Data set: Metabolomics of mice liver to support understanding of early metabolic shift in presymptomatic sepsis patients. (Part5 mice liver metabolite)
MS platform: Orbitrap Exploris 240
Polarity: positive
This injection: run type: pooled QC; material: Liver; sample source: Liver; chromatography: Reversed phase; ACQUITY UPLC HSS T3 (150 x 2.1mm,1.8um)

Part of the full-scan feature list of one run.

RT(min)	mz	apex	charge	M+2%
6.16	387.295	5.0e5	-	-
6.16	508.294	4.9e5	2	-
6.16	553.112	4.7e5	-	-
6.16	352.187	4.6e5	-	-
6.16	146.060	4.4e5	-	-
6.16	644.336	3.9e5	-	-
6.16	417.235	3.8e5	-	-
6.16	920.179	3.7e5	3	-
6.16	130.086	3.2e5	-	-
6.16	405.217	2.7e5	-	-
6.16	72.081	2.7e5	-	-
6.16	400.201	2.6e5	-	-
6.16	374.169	2.5e5	-	-
6.16	530.313	2.4e5	-	-
6.16	696.383	2.2e5	-	-
6.16	696.133	2.2e5	-	-
6.16	570.063	2.1e5	2	-
6.16	282.170	2.0e5	-	-
6.16	685.118	1.9e5	-	-
6.16	251.137	1.8e5	-	-
6.16	179.128	1.6e5	-	-
6.16	331.198	1.5e5	-	-
6.16	185.165	1.5e5	-	-
6.16	419.244	1.2e5	-	-
6.17	392.904	1.2e6	3	-
6.17	465.798	1.2e6	2	-
6.17	368.229	1.0e6	-	-
6.17	302.219	7.8e5	-	-
6.17	199.058	5.6e5	-	-
6.17	487.324	4.0e5	-	-
6.17	570.316	3.9e5	-	-
6.17	400.880	3.8e5	3	-
6.17	554.797	3.6e5	-	-
6.17	290.171	3.3e5	-	-
6.17	107.070	2.1e5	-	-
6.17	542.293	1.3e5	-	-
6.17	445.636	1.3e5	-	-
6.17	642.697	1.3e5	-	-
6.17	134.081	1.2e5	-	-
6.18	247.165	1.4e6	-	-
6.18	117.055	1.2e6	-	-
6.18	531.560	7.9e5	-	-
6.18	415.748	7.3e5	2	-
6.18	192.069	7.1e5	-	-
6.18	531.309	7.0e5	2	-
6.18	144.065	5.3e5	-	-
6.18	324.155	4.2e5	-	-
6.18	312.153	4.1e5	-	-
6.18	214.051	4.1e5	-	-
6.18	592.017	3.9e5	3	-
6.18	434.257	3.9e5	-	-
6.18	645.365	3.3e5	-	-
6.18	174.058	3.0e5	-	-
6.18	444.265	2.7e5	-	-
6.18	253.118	2.4e5	-	-
6.18	563.623	2.3e5	-	-
6.18	150.058	2.1e5	-	-
6.18	418.710	2.0e5	-	-
6.18	444.515	1.9e5	-	-
6.18	445.246	1.8e5	-	-
6.18	201.123	1.8e5	-	-
6.18	672.378	1.6e5	-	-
6.19	166.086	1.2e6	-	-
6.19	259.105	7.0e5	-	-
6.19	274.176	6.8e5	-	-
6.19	296.158	4.4e5	-	-
6.19	551.294	4.1e5	-	-
6.19	209.138	3.8e5	-	-
6.19	527.805	3.7e5	-	-
6.19	185.128	3.4e5	-	-
6.19	439.267	3.4e5	-	-
6.19	453.930	3.1e5	-	-
6.19	345.213	2.9e5	-	-
6.19	543.773	2.8e5	-	-
6.19	329.223	2.7e5	-	-
6.19	649.347	2.0e5	-	-
6.19	120.081	1.8e5	-	-
6.19	789.750	1.3e5	-	-
6.19	661.969	1.3e5	-	-
6.19	449.797	1.2e5	-	-
6.20	594.846	1.1e6	2	-
6.20	410.719	4.8e5	2	-
6.20	523.324	3.8e5	-	-
6.20	605.838	3.6e5	2	-
6.20	638.162	2.6e5	-	-
6.20	797.450	2.5e5	-	-
6.20	636.026	2.5e5	-	-
6.20	282.142	2.1e5	-	-
6.20	797.701	2.0e5	-	-
6.20	294.145	2.0e5	-	-
6.20	474.261	1.2e5	-	-
6.20	171.113	1.2e5	-	-
6.22	371.716	1.4e6	2	-
6.22	599.390	1.0e6	1	-
6.22	300.700	6.9e5	2	-
6.22	265.122	4.7e5	-	-
6.22	593.344	4.2e5	3	-
6.22	408.740	4.0e5	-	-
6.22	569.312	3.9e5	2	-
6.22	478.264	3.9e5	-	-
